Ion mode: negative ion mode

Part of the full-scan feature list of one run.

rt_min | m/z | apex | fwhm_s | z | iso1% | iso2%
17.43 | 793.507 | 4.9e2 | 4 | 1 | 40 | 20
17.43 | 783.469 | 6.9e1 | 4 | - | - | -
17.43 | 721.450 | 6.3e1 | 3 | - | - | -
17.43 | 679.407 | 4.5e1 | 3 | - | - | -
17.43 | 699.484 | 4.4e1 | 7 | - | - | -
17.45 | 467.315 | 5.0e1 | 4 | - | - | -
17.47 | 805.624 | 8.7e1 | 3 | - | - | -
17.48 | 819.518 | 2.8e3 | 3 | 1 | 46 | 14
17.48 | 707.432 | 4.0e2 | 4 | 1 | 40 | -
17.48 | 809.493 | 3.1e2 | 3 | 1 | 54 | 47
17.48 | 765.374 | 5.9e1 | 4 | - | - | -
17.49 | 747.465 | 5.6e2 | 4 | 1 | 45 | 13
17.49 | 713.407 | 2.6e2 | 4 | 1 | 47 | -
17.49 | 773.520 | 1.5e2 | 4 | - | - | -
17.49 | 836.519 | 6.8e1 | 4 | - | - | -
17.50 | 667.416 | 1.3e2 | 4 | - | - | -
17.53 | 465.361 | 1.3e2 | 3 | 1 | 38 | -
17.54 | 199.851 | 7.2e1 | 31 | - | - | -
17.54 | 451.336 | 5.6e1 | 7 | - | - | -
17.55 | 136.892 | 1.1e2 | 46 | - | - | -
17.55 | 805.620 | 9.9e1 | 19 | - | - | -
17.56 | 134.893 | 2.6e2 | 48 | - | - | -
17.56 | 200.856 | 1.1e2 | 16 | - | - | -
17.58 | 669.489 | 1.7e2 | 6 | - | - | -
17.61 | 670.496 | 7.1e1 | 5 | - | - | -
17.61 | 123.902 | 6.9e1 | 6 | - | - | -
17.61 | 132.870 | 5.8e1 | 6 | - | - | -
17.62 | 405.267 | 2.5e2 | 45 | - | - | -
17.62 | 114.936 | 7.3e1 | 5 | - | - | -
17.64 | 125.902 | 4.8e1 | 7 | - | - | -
17.65 | 144.925 | 5.8e1 | 4 | - | - | -
17.66 | 806.620 | 6.9e1 | 45 | - | - | -
17.67 | 451.330 | 4.8e1 | 8 | - | - | -
17.67 | 529.420 | 4.6e1 | 5 | - | - | -
17.70 | 719.470 | 5.2e1 | 5 | 1 | 65 | -
17.71 | 697.484 | 3.6e2 | 5 | 1 | 49 | 17
17.71 | 117.923 | 5.1e1 | 12 | - | - | -
17.72 | 144.923 | 6.2e1 | 13 | - | - | -
17.76 | 136.893 | 7.8e1 | 3 | - | - | -
17.82 | 114.940 | 3.0e2 | 3 | - | - | -
17.82 | 148.900 | 2.7e2 | 2 | - | - | -
17.82 | 812.550 | 1.4e2 | 3 | - | - | -
17.82 | 157.931 | 1.2e2 | 2 | - | - | -
17.82 | 145.931 | 9.6e1 | 4 | - | - | -
17.83 | 180.862 | 5.9e2 | 2 | - | - | -
17.83 | 178.864 | 4.9e2 | 2 | - | - | -
17.83 | 134.874 | 3.7e2 | 2 | - | - | -
17.83 | 138.869 | 3.3e2 | 2 | - | - | -
17.83 | 324.762 | 1.8e2 | 4 | - | - | -
17.83 | 140.869 | 1.5e2 | 2 | - | - | -
17.83 | 168.836 | 4.1e2 | 2 | - | - | -
17.83 | 174.830 | 2.7e2 | 2 | - | - | -
17.83 | 184.862 | 7.5e1 | 4 | - | - | -
17.84 | 172.832 | 2.5e2 | 4 | - | - | -
17.84 | 102.948 | 1.0e2 | 2 | - | - | -
17.84 | 115.920 | 7.5e1 | 3 | - | - | -
17.85 | 116.927 | 1.7e2 | 6 | - | - | -
17.86 | 358.725 | 4.3e1 | 6 | - | - | -
17.86 | 179.846 | 4.3e1 | 3 | - | - | -
17.87 | 134.895 | 1.6e2 | 2 | - | - | -
17.87 | 193.816 | 1.5e2 | 3 | - | - | -
17.88 | 201.802 | 3.0e2 | 2 | - | - | -
17.88 | 158.847 | 1.1e2 | 2 | - | - | -
17.88 | 267.743 | 8.3e1 | 2 | - | - | -
17.88 | 314.737 | 7.3e1 | 4 | - | - | -
17.88 | 198.813 | 6.8e1 | 3 | - | - | -
17.89 | 162.835 | 7.5e2 | 3 | - | - | -
17.89 | 164.836 | 3.2e2 | 5 | - | - | -
17.89 | 241.793 | 9.2e1 | 3 | - | - | -
17.89 | 277.771 | 5.7e1 | 5 | - | - | -
17.89 | 127.871 | 1.1e2 | 6 | - | - | -
17.89 | 141.868 | 6.7e1 | 5 | - | - | -
17.89 | 279.768 | 5.1e1 | 4 | - | - | -
17.89 | 178.833 | 4.8e1 | 3 | - | - | -
17.89 | 143.866 | 4.4e1 | 4 | - | - | -
17.90 | 126.881 | 9.7e1 | 8 | - | - | -
17.91 | 125.873 | 1.5e2 | 8 | - | - | -
17.91 | 128.879 | 6.3e1 | 9 | - | - | -
17.91 | 163.845 | 5.7e1 | 5 | - | - | -
17.91 | 207.836 | 5.1e1 | 6 | - | - | -
17.94 | 297.828 | 6.2e1 | 7 | - | - | -
17.94 | 136.872 | 5.2e1 | 4 | - | - | -
17.94 | 172.870 | 4.2e1 | 4 | - | - | -
17.94 | 136.909 | 8.5e1 | 7 | - | - | -
17.94 | 180.902 | 6.9e1 | 5 | - | - | -
17.94 | 420.790 | 4.2e1 | 5 | - | - | -
17.96 | 173.872 | 8.4e1 | 6 | - | - | -
17.97 | 173.869 | 8.4e1 | 11 | - | - | -
17.97 | 615.704 | 5.0e1 | 6 | - | - | -
17.98 | 352.851 | 5.9e1 | 5 | - | - | -
17.98 | 541.707 | 5.5e1 | 11 | - | - | -
17.98 | 334.795 | 5.3e1 | 9 | - | - | -
17.98 | 145.929 | 4.9e1 | 5 | - | - | -
17.98 | 172.867 | 4.6e1 | 4 | - | - | -
17.99 | 190.928 | 1.3e2 | 17 | - | - | -
17.99 | 146.938 | 1.2e2 | 17 | - | - | -
17.99 | 262.856 | 1.0e2 | 3 | - | - | -
17.99 | 469.779 | 5.3e1 | 15 | - | - | -
17.99 | 408.784 | 4.3e1 | 6 | - | - | -
18.00 | 217.860 | 9.2e1 | 16 | - | - | -
18.00 | 218.867 | 7.2e1 | 10 | - | - | -
18.00 | 615.697 | 4.8e1 | 9 | - | - | -
18.02 | 263.866 | 1.2e2 | 14 | - | - | -
18.02 | 453.782 | 6.3e1 | 11 | - | - | -
18.03 | 102.949 | 1.4e2 | 22 | - | - | -
18.04 | 307.857 | 1.2e2 | 13 | - | - | -
18.04 | 570.711 | 7.9e1 | 7 | - | - | -
18.04 | 424.786 | 4.8e1 | 6 | - | - | -
18.04 | 352.855 | 4.3e1 | 7 | - | - | -
18.05 | 174.878 | 5.4e1 | 8 | - | - | -
18.05 | 525.718 | 4.3e1 | 6 | - | - | -
18.10 | 453.786 | 4.9e1 | 3 | - | - | -
18.16 | 352.857 | 4.5e1 | 7 | - | - | -
18.16 | 307.853 | 6.8e1 | 4 | - | - | -
18.34 | 173.869 | 4.9e1 | 9 | - | - | -
18.44 | 173.873 | 4.3e1 | 7 | - | - | -
18.63 | 137.008 | 5.0e1 | 55 | - | - | -
18.93 | 137.010 | 5.2e1 | 9 | - | - | -
